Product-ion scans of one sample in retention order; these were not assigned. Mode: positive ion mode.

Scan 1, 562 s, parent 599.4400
m/z	Height
107.0831	4
145.0991	4
157.1013	4
205.1119	4
259.1684	5
271.2065	3
277.1833	4
295.1869	11
317.1668	3
365.1342	6
411.3605	100
412.3632	26
413.3700	6
581.4651	3
599.4316	4

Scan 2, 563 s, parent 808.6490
m/z	Height
115.1103	14
117.0874	25
173.1522	35
174.1565	13
175.1272	15
231.1918	20
233.1682	24
243.1761	11
269.7173	21
283.2599	100
284.2645	23
289.2352	13
298.7373	12
327.7607	25
347.2801	11
801.1031	19
801.5974	14
806.7070	13

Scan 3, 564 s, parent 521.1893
m/z	Height
98.9826	24
105.0343	39
133.0974	23
163.0749	75
164.0784	42
193.1179	41
199.0121	22
203.1394	27
219.1353	28
226.9560	23
250.1732	22
323.2911	81
325.2910	22
327.8107	22
337.8503	26
479.3026	34
503.4514	22
519.3969	100

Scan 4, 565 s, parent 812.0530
m/z	Height
117.0902	15
173.1509	19
174.1553	7
231.1931	12
283.2620	60
284.2625	31
337.1066	10
347.2739	7
365.1319	7
531.3616	6
738.5142	7
801.1060	19
801.5908	9
802.6139	6
808.6838	33
809.6147	100
810.1140	100
810.5421	7

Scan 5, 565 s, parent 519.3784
m/z	Height
105.0319	71
109.1020	27
121.1002	30
163.0721	49
164.0756	27
165.9220	27
177.0875	95
178.0928	28
219.1341	41
221.1530	42
239.1425	42
263.1615	39
321.1754	32
323.2927	100
365.1331	27
366.1410	35
377.1916	45
517.3126	29

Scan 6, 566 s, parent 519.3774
m/z	Height
105.0303	37
112.0867	13
132.9872	8
141.1618	29
177.0881	100
177.1299	8
178.0903	44
219.1361	13
239.1382	15
263.1583	18
264.1624	12
323.2883	15
360.2300	8
365.1360	9
366.1275	9
377.1892	16
378.2300	9
477.3060	13

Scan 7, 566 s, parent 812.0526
m/z	Height
108.0826	9
115.1091	28
173.1508	36
175.1308	10
232.1951	9
283.2606	52
284.2684	31
311.2190	10
455.3305	9
544.3961	8
561.3920	11
563.3805	9
801.5851	7
808.6845	43
809.1207	8
809.6116	100
809.6895	35
810.1152	95

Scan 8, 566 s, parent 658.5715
m/z	Height
119.0848	14
203.1903	9
255.2301	14
305.7263	9
307.2617	13
309.2750	100
310.2782	39
347.3255	10
365.1376	20
366.1411	11
401.2283	10
413.3405	10
459.3725	26
460.3824	16
640.6373	9
642.5770	12
651.5286	9
656.4937	19

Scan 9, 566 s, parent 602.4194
m/z	Height
96.0893	24
105.0635	21
153.1550	19
173.1503	20
184.8919	18
259.9174	21
279.2025	19
309.2709	19
317.1694	46
336.9115	20
353.2231	19
365.1353	100
395.3513	18
453.3896	17
493.8752	21
519.4534	19
599.9355	20
600.4752	17

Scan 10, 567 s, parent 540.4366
m/z	Height
99.0416	9
101.0582	6
105.0635	9
129.0528	9
133.1002	10
134.1015	8
151.1075	8
175.1119	9
186.1783	6
193.1212	37
194.1247	16
195.1335	25
211.1309	100
212.1345	17
328.0408	6
337.1051	6
374.2233	6
538.1842	7

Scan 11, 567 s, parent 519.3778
m/z	Height
105.0334	25
137.1368	10
158.9590	9
177.0892	100
177.8265	11
224.1163	12
227.1355	13
227.1895	9
239.1416	10
263.1603	13
264.1656	9
281.0560	15
323.2941	11
365.1425	10
377.1903	10
380.2985	10
385.3312	11
414.0078	13

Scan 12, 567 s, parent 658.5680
m/z	Height
93.0693	9
100.1101	8
233.1738	9
241.2020	8
256.2303	18
291.1577	11
291.7280	8
307.2613	16
309.2769	100
310.2805	23
337.7184	8
365.1324	14
401.2261	25
402.2327	12
459.3705	14
576.5308	8
641.5734	9
656.4990	10

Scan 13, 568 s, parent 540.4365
m/z	Height
99.0408	7
123.0728	7
129.0503	8
133.0988	11
157.1010	8
175.1079	18
189.1633	8
193.1189	31
193.1518	9
195.1355	20
211.1310	100
212.1334	16
228.1524	7
233.0736	7
283.1664	11
459.3867	7
523.4258	11
538.4299	17

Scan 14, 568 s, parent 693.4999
m/z	Height
117.0907	67
158.9590	41
173.1575	45
174.1519	58
200.8617	44
231.1962	39
255.2285	100
298.2430	39
337.1007	42
353.0789	44
359.2345	41
365.1371	56
377.2331	45
415.8463	42
685.0213	53
689.4863	47
691.4466	56
691.5024	89

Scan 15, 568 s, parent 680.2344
m/z	Height
337.1025	50
338.1043	9
341.2598	3
365.1328	100
366.1354	26
367.1355	4

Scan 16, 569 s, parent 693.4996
m/z	Height
115.1099	42
117.0885	100
173.1516	76
215.1595	37
255.2272	57
295.1472	41
309.2853	37
337.0985	36
353.0740	35
365.1345	83
366.1348	40
371.2265	48
381.1113	54
685.0157	55
685.5214	59
686.0092	37
691.5162	46
691.5791	35

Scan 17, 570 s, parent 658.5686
m/z	Height
101.0612	9
137.1321	9
145.0976	9
155.1049	9
175.1325	9
278.7177	9
283.2583	17
307.2577	14
309.2743	100
337.1111	9
359.2571	9
365.1371	13
366.1320	10
408.2672	9
495.3255	10
595.4492	9
641.5710	13
656.4916	30

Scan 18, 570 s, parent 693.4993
m/z	Height
107.9627	37
115.1094	62
159.1346	32
173.1533	94
269.7157	44
327.7529	34
328.2606	41
337.1037	32
351.2158	37
365.1338	49
485.3453	33
685.0112	100
685.5168	89
686.0150	71
689.4990	31
691.4611	44
691.5082	79
691.5982	32

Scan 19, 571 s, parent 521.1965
m/z	Height
105.0309	53
141.1616	63
177.0876	97
182.0831	53
227.1964	42
239.1362	53
248.1744	58
251.1934	66
257.2448	50
283.2635	60
302.2773	50
320.8786	50
323.1726	55
379.2931	50
477.3133	42
519.4005	100
519.4573	66

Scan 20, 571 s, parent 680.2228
m/z	Height
337.1022	52
338.1064	11
365.1332	100
366.1361	17
367.1387	4

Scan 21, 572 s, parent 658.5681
m/z	Height
162.9036	10
207.1229	11
271.2669	11
293.6975	10
300.1966	11
309.2766	100
310.2809	50
313.1688	10
345.8969	10
366.1335	19
459.3693	14
461.3705	12
641.4832	11
641.5618	24
642.5798	18
655.4106	17
656.4219	14
656.4932	35

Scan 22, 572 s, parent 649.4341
m/z	Height
189.0841	5
195.1326	5
200.8703	5
213.1636	5
227.1236	7
277.1742	8
309.0833	5
309.2728	9
311.2911	13
337.1019	100
337.2364	5
338.1049	29
339.1059	7
344.8955	6
365.1389	12
511.3921	7
646.4785	7
647.4771	7

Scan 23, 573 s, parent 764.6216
m/z	Height
121.1050	10
154.0174	10
193.1187	11
235.2032	10
273.1727	10
277.1831	11
283.2614	100
284.2607	24
295.1849	11
337.0977	9
365.1356	14
389.2752	16
728.6191	14
745.5164	10
748.5921	10
755.5492	10
762.5511	19
762.6452	11

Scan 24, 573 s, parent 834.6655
m/z	Height
117.0907	9
132.0100	17
153.1230	8
221.1440	11
253.1635	9
273.0577	9
283.1732	9
309.2767	100
310.2826	14
311.2847	13
365.1318	9
496.8224	11
519.7708	11
558.4252	9
651.5717	13
830.5992	13
831.6143	19
832.5967	24

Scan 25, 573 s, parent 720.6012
m/z	Height
177.0882	10
178.0918	7
283.2591	100
284.2632	13
289.2408	7
338.1132	7
365.1345	7
381.1092	17
382.1105	7
577.3905	8
599.2809	11
716.5462	8
717.3607	9
717.5054	7
717.8749	7
718.0348	11
718.3702	7
718.5985	7

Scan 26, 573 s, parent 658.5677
m/z	Height
107.9648	7
109.0977	7
111.1172	7
121.0695	9
178.1156	7
280.2500	8
302.2047	7
307.2577	7
309.2762	100
310.2789	29
311.2947	14
313.1582	11
323.2799	7
365.1294	12
459.3645	16
641.5705	12
642.5734	7
656.5001	13

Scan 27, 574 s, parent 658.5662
m/z	Height
135.1148	14
157.0996	7
214.1605	7
215.1188	8
232.1732	7
264.1431	9
307.2580	15
309.2752	100
310.2793	28
311.2791	8
322.2584	7
358.2932	7
395.3752	7
459.3685	21
460.3904	9
641.5709	8
655.4993	7
656.5038	10

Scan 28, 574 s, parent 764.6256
m/z	Height
125.0993	12
161.1322	10
179.1786	11
231.1927	13
283.1231	10
283.2608	100
284.2618	12
285.2646	13
292.1731	10
299.2464	10
307.2622	17
322.2191	10
325.3100	10
445.2993	10
464.3134	11
761.5590	11
761.6016	17
762.6387	11

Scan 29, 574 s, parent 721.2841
m/z	Height
108.0826	16
109.0646	15
177.0877	15
178.0892	15
242.1695	15
283.2609	100
284.2662	19
285.2672	20
307.2693	21
379.1480	19
381.1066	56
382.1098	17
433.8271	16
439.3564	19
717.5364	22
718.6600	17
719.5547	29
719.6202	30

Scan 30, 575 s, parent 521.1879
m/z	Height
98.9835	68
105.0309	89
141.1633	93
170.9949	96
177.0905	79
178.0884	79
191.1098	100
239.1375	71
251.2281	75
255.0111	75
263.0843	89
282.9491	82
312.9858	71
321.1814	68
379.2864	71
394.9680	68
519.3939	71
519.4483	82

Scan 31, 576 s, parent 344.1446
m/z	Height
105.0322	36
123.0419	5
152.0571	4
159.0769	4
163.0735	100
164.0747	18
175.9491	4
209.1163	5
209.1512	4
211.1654	4
240.2426	4
243.1915	4
260.9249	4
261.1915	4
327.0742	4
342.2697	3

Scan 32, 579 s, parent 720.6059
m/z	Height
117.0893	17
246.2303	10
277.1436	11
283.2610	100
284.2630	26
285.2743	10
307.2598	17
308.2637	21
365.1319	22
377.1985	15
378.1940	9
381.1086	14
599.2823	10
638.4962	11
717.3665	19
717.4963	13
717.5563	13
718.6080	13

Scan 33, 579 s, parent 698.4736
m/z	Height
105.0370	12
117.0671	17
119.0839	55
186.1376	12
208.1371	9
214.1502	9
234.1829	10
243.1698	17
309.2751	24
330.2320	9
343.1476	12
344.1501	13
381.1029	10
383.0998	13
547.4060	11
681.4695	100
682.4708	40
696.5073	23

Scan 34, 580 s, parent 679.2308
m/z	Height
283.2618	4
337.1021	50
338.1059	9
365.1343	100
366.1378	26
676.6082	3
677.5239	3
677.6046	4

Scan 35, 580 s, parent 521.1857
m/z	Height
98.9834	100
141.1564	54
177.0855	41
239.1376	49
257.1490	46
280.2666	49
300.0587	51
337.1049	54
360.8530	54
365.1375	46
377.2138	49
399.1777	73
436.7970	51
477.3060	46
480.5093	39
481.5135	39
512.6652	61
519.4426	39

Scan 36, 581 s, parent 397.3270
m/z	Height
93.0636	35
116.0604	37
119.0871	37
145.0594	32
153.1649	37
159.1196	43
165.1470	40
171.1154	33
177.1063	37
195.1241	59
216.9189	35
242.1944	54
243.9453	38
275.2668	35
299.1554	100
339.1086	46
395.1835	38
395.3672	54

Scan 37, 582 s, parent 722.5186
m/z	Height
115.1120	15
124.1206	8
141.0904	10
173.1520	9
177.0882	8
283.2620	100
284.2672	32
337.1035	15
365.1330	11
381.1062	22
382.1072	10
383.1117	10
718.5255	9
719.6046	10
720.0209	8
720.4962	11
720.5538	8
720.6333	56

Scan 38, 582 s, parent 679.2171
m/z	Height
283.2634	8
337.1027	44
338.1063	10
365.1341	100
366.1378	26
367.1363	6
676.6043	4

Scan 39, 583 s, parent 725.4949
m/z	Height
115.1101	12
173.1511	17
283.2627	16
337.1037	29
365.1325	27
366.1386	11
381.1096	19
714.0293	10
714.5400	23
721.3160	15
721.6310	13
722.3155	44
722.5479	100
722.6367	14
723.0489	90
723.2556	18
723.3243	14
723.5556	47

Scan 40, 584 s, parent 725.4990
m/z	Height
115.1108	9
117.0899	14
173.1507	21
231.1908	9
309.2754	9
337.1014	20
365.1346	14
381.1022	15
427.3210	9
714.0342	12
714.5295	9
721.3168	12
722.3245	28
722.5498	100
722.6216	10
723.0505	71
723.3259	16
723.5520	49

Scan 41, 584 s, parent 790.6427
m/z	Height
129.9870	10
141.1115	18
173.1480	15
178.0837	11
192.1804	12
217.0826	11
263.2357	11
280.0868	11
309.2763	100
310.2838	21
365.1424	15
405.3227	11
411.4066	11
464.3130	11
617.3968	11
787.5723	21
788.6602	16
788.8727	11

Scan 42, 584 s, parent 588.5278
m/z	Height
117.0907	6
141.1115	6
176.1337	6
229.1685	5
252.9009	5
270.9754	5
283.2602	100
284.2668	30
367.1342	5
369.3011	6
389.3231	10
390.3322	9
503.3979	6
543.3481	6
550.4444	8
571.5289	12
572.5289	11
585.4440	10

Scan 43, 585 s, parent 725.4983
m/z	Height
115.1092	6
117.0911	9
173.1512	16
231.1936	8
337.1016	16
365.1358	5
369.2534	5
381.1039	11
382.1113	6
423.2906	6
485.3385	7
714.0336	10
714.5396	7
721.3147	6
722.3208	19
722.5500	100
723.0529	85
723.5536	59

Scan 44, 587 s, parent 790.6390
m/z	Height
111.0774	8
149.1270	9
168.1420	8
307.2684	11
309.2761	100
310.2835	12
311.2771	9
313.1653	10
315.2636	8
323.2299	8
328.2570	9
337.1032	16
338.1048	9
366.2511	9
443.2991	8
787.6632	11
788.5806	13
788.6501	23

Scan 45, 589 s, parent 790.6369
m/z	Height
117.0885	13
173.1622	17
189.1606	16
239.0915	14
269.1686	14
280.8960	13
307.2613	20
309.2761	100
310.2818	40
337.1016	28
348.7720	13
447.8987	13
448.9101	14
562.8407	16
593.5102	13
606.2975	13
655.3392	13
788.6439	17

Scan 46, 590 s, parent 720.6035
m/z	Height
115.1083	33
173.1509	88
177.0930	16
214.1535	18
231.1970	27
233.1727	40
243.1755	22
269.7162	27
270.2167	17
272.1992	19
283.2624	100
289.2393	24
291.2086	18
298.7377	18
327.7611	19
347.2715	23
381.1057	54
714.0349	17

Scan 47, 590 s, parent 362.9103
m/z	Height
105.0312	33
106.0359	10
129.9893	4
149.0614	4
158.9590	8
158.9941	4
163.0733	100
164.0775	39
165.0767	8
195.1158	4
215.0954	5
222.1118	4
226.9506	5
243.0210	5
243.0957	6

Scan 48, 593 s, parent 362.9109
m/z	Height
92.0536	6
105.0319	31
106.0360	20
107.9648	7
108.9815	8
149.0251	7
158.9618	19
163.0737	100
164.0760	42
165.0672	7
206.9885	7
213.1462	9
226.9482	18
243.0989	22
248.2339	7
271.9484	7
273.8863	7

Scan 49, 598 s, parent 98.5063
m/z	Height
90.0049	51
95.9529	100

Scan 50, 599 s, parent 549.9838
m/z	Height
115.9585	22
133.9708	17
271.0833	9
337.1034	10
338.1107	10
526.0007	13
526.9876	100
527.4937	27
527.8652	11
527.9897	18
528.4957	13
529.4912	22
537.2570	10
538.4980	87
539.0019	34
539.4914	17
540.4880	19
545.9522	9

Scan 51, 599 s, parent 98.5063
m/z	Height
90.0062	100

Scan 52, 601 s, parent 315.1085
m/z	Height
105.0314	29
106.0367	6
107.0433	5
119.0826	3
149.0584	100
149.1633	3
150.0612	14
151.0657	4
177.0876	17
195.1018	4
228.0142	3
248.8951	6
271.0833	4
284.9120	4
286.8752	5
288.8417	4
291.0219	4
312.8062	4

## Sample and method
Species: Homo sapiens
Instrument: maXis
Material: skin swab
Dataset: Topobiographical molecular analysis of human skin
